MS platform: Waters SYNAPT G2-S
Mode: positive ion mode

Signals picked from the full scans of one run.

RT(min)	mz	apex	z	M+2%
1.04	284.237	3.9e2	-	-
1.04	96.965	3.1e2	-	-
1.04	140.955	2.5e2	-	-
1.04	102.947	2.4e2	-	-
1.04	279.862	2.4e2	-	-
1.04	204.112	1.7e2	-	-
1.04	111.085	1.1e2	-	-
1.10	198.936	3.1e2	-	-
1.10	142.953	2.7e2	-	-
1.10	217.856	2.6e2	-	-
1.10	143.953	2.3e2	-	-
1.10	161.008	2.3e2	-	-
1.10	112.949	2.3e2	-	-
1.10	193.926	2.2e2	-	-
1.11	171.143	4.9e2	-	-
1.11	111.961	4.8e2	-	-
1.11	141.977	4.2e2	-	-
1.11	137.957	3.6e2	-	-
1.11	192.947	2.1e2	-	-
1.11	70.934	1.8e2	-	-
1.11	82.006	1.5e2	-	-
1.11	279.866	1.4e2	-	-
1.11	173.864	9.6e1	-	-
1.13	199.144	1.8e2	-	-
1.13	181.116	1.2e2	-	-
1.13	150.910	1.1e2	-	-
1.15	167.914	2.6e2	-	-
1.15	384.272	1.4e2	-	-
1.15	93.967	1.3e2	-	-
1.15	214.135	1.2e2	-	-
1.17	301.075	4.3e2	-	-
1.17	218.923	3.1e2	-	-
1.17	193.914	2.0e2	-	-
1.17	272.877	1.6e2	-	-
1.17	98.978	1.5e2	-	-
1.17	173.074	1.3e2	-	-
1.17	208.940	1.0e2	-	-
1.19	117.928	1.1e2	-	-
1.21	114.964	2.7e2	-	-
1.21	140.990	2.0e2	-	-
1.21	177.122	1.7e2	-	-
1.21	140.062	1.6e2	-	-
1.21	236.938	1.5e2	-	-
1.23	219.933	2.6e2	-	-
1.23	166.952	2.0e2	-	-
1.23	311.201	1.8e2	-	-
1.23	285.297	1.7e2	-	-
1.23	101.957	1.6e2	-	-
1.23	233.911	1.1e2	-	-
1.26	284.239	4.1e2	-	-
1.26	151.917	2.9e2	-	-
1.26	391.266	1.7e2	-	-
1.31	220.857	1.6e2	-	-
1.32	90.896	4.7e2	-	-
1.32	92.893	2.5e2	-	-
1.32	131.075	2.0e2	-	-
1.32	78.978	1.2e2	-	-
1.32	177.942	1.1e2	-	-
1.32	88.007	9.8e1	-	-
1.34	118.080	3.9e2	-	-
1.34	194.115	3.8e2	-	-
1.34	368.273	1.7e2	-	-
1.36	192.155	4.4e2	-	-
1.36	171.145	4.1e2	-	-
1.36	142.959	3.3e2	-	-
1.36	116.022	1.8e2	-	-
1.38	176.980	2.9e2	-	-
1.38	312.327	2.6e2	-	-
1.38	138.965	2.6e2	-	-
1.38	101.934	1.5e2	-	-
1.41	183.108	4.4e2	-	-
1.41	161.007	3.2e2	-	-
1.41	86.011	1.5e2	-	-
1.41	138.985	1.5e2	-	-
1.41	250.896	1.3e2	-	-
1.43	173.074	1.6e2	-	-
1.43	391.266	1.5e2	-	-
1.43	101.943	7.3e1	-	-
1.45	193.926	3.3e2	-	-
1.45	130.002	3.2e2	-	-
1.45	192.935	2.5e2	-	-
1.45	130.959	2.4e2	-	-
1.45	192.142	2.3e2	-	-
1.45	281.101	1.9e2	-	-
1.45	223.906	1.5e2	-	-
1.45	112.964	1.4e2	-	-
1.50	312.330	3.3e2	-	-
1.50	284.234	3.2e2	-	-
1.50	279.865	2.1e2	-	-
1.50	138.960	2.0e2	-	-
1.50	111.086	1.9e2	-	-
1.50	175.107	1.5e2	-	-
1.50	136.068	1.2e2	-	-
1.50	182.025	1.1e2	-	-
1.52	142.956	4.2e2	-	-
1.52	114.964	2.8e2	-	-
1.52	151.918	2.7e2	-	-
1.52	309.185	1.7e2	-	-
1.52	222.956	1.5e2	-	-
1.52	114.954	1.5e2	-	-
1.54	99.962	2.8e2	-	-
1.54	222.124	1.6e2	-	-
1.54	91.048	1.1e2	-	-
1.56	367.266	2.9e2	-	-
1.56	199.147	2.8e2	-	-
1.56	201.883	2.5e2	-	-
1.56	144.976	1.3e2	-	-
1.58	137.959	3.4e2	-	-
1.58	181.927	3.0e2	-	-
1.58	172.128	2.7e2	-	-
1.58	197.124	2.5e2	-	-
1.58	191.913	1.4e2	-	-
1.60	219.054	3.7e2	-	-
1.60	280.870	2.3e2	-	-
1.60	120.004	1.6e2	-	-
1.60	93.968	1.6e2	-	-
1.60	166.957	1.1e2	-	-
1.62	301.079	3.3e2	-	-
1.62	154.977	2.9e2	-	-
1.62	141.979	2.1e2	-	-
1.62	112.950	2.0e2	-	-
1.62	178.904	1.9e2	-	-
1.62	168.948	1.5e2	-	-
1.62	272.874	1.5e2	-	-
1.62	145.947	1.2e2	-	-
1.64	230.886	4.9e2	-	-
1.64	199.142	2.7e2	-	-
1.64	110.001	1.6e2	-	-
1.64	90.970	1.4e2	-	-
1.64	133.059	7.5e1	-	-
1.66	268.908	4.0e2	-	-
1.66	156.884	2.1e2	-	-
1.66	219.895	1.5e2	-	-
1.66	131.945	8.4e1	-	-
1.71	177.944	2.1e2	-	-
1.71	174.145	1.6e2	-	-
1.71	156.956	1.5e2	-	-
1.71	218.864	1.5e2	-	-
1.73	151.916	3.5e2	-	-
1.73	258.885	3.3e2	-	-
1.73	246.858	2.0e2	-	-
1.73	172.125	1.9e2	-	-
1.75	136.925	2.9e2	-	-
1.76	95.966	3.7e2	-	-
1.76	301.074	2.9e2	-	-
1.76	94.957	2.7e2	-	-
1.76	125.980	2.4e2	-	-
1.76	154.979	2.1e2	-	-
1.76	170.092	1.6e2	-	-
1.76	185.886	1.5e2	-	-
1.76	189.936	1.4e2	-	-
1.76	138.960	1.3e2	-	-
1.78	138.983	1.7e2	-	-
1.78	173.926	1.6e2	-	-
1.80	192.154	4.4e2	-	-
1.80	284.236	3.2e2	-	-
1.80	86.945	2.1e2	-	-
1.80	236.937	1.6e2	-	-
1.80	124.966	1.5e2	-	-
1.80	307.860	1.3e2	-	-
1.82	184.880	2.5e2	-	-
1.82	181.103	2.0e2	-	-
1.82	181.117	1.2e2	-	-
1.82	195.943	1.2e2	-	-
1.82	78.977	1.1e2	-	-
1.84	230.890	2.5e2	-	-
1.84	328.878	1.9e2	-	-
1.84	172.129	1.7e2	-	-
1.86	114.960	4.3e2	-	-
1.86	162.930	1.9e2	-	-
1.86	72.037	1.2e2	-	-
1.86	141.929	1.1e2	-	-
1.88	102.005	3.6e2	-	-
1.88	223.903	3.3e2	-	-
1.88	383.263	1.3e2	-	-
1.92	184.988	3.3e2	-	-
1.92	161.090	3.0e2	-	-
1.92	391.266	2.3e2	-	-
1.92	209.980	1.8e2	-	-
1.92	109.962	1.6e2	-	-
1.92	193.119	1.4e2	-	-
1.92	222.956	1.3e2	-	-
1.94	100.925	4.0e2	-	-
1.94	201.883	2.4e2	-	-
1.94	168.008	1.5e2	-	-
1.94	101.933	1.2e2	-	-
1.94	204.959	9.1e1	-	-
1.96	112.964	2.8e2	-	-
1.96	285.295	1.8e2	-	-
1.98	127.949	1.6e2	-	-
1.98	194.949	1.5e2	-	-
1.98	192.931	1.3e2	-	-
1.98	77.032	1.2e2	-	-
1.98	96.964	9.1e1	-	-
2.00	126.965	3.9e2	-	-
2.00	100.950	3.6e2	-	-
2.00	93.967	2.3e2	-	-
2.00	136.070	1.6e2	-	-
2.00	167.914	1.4e2	-	-
2.00	145.030	1.3e2	-	-
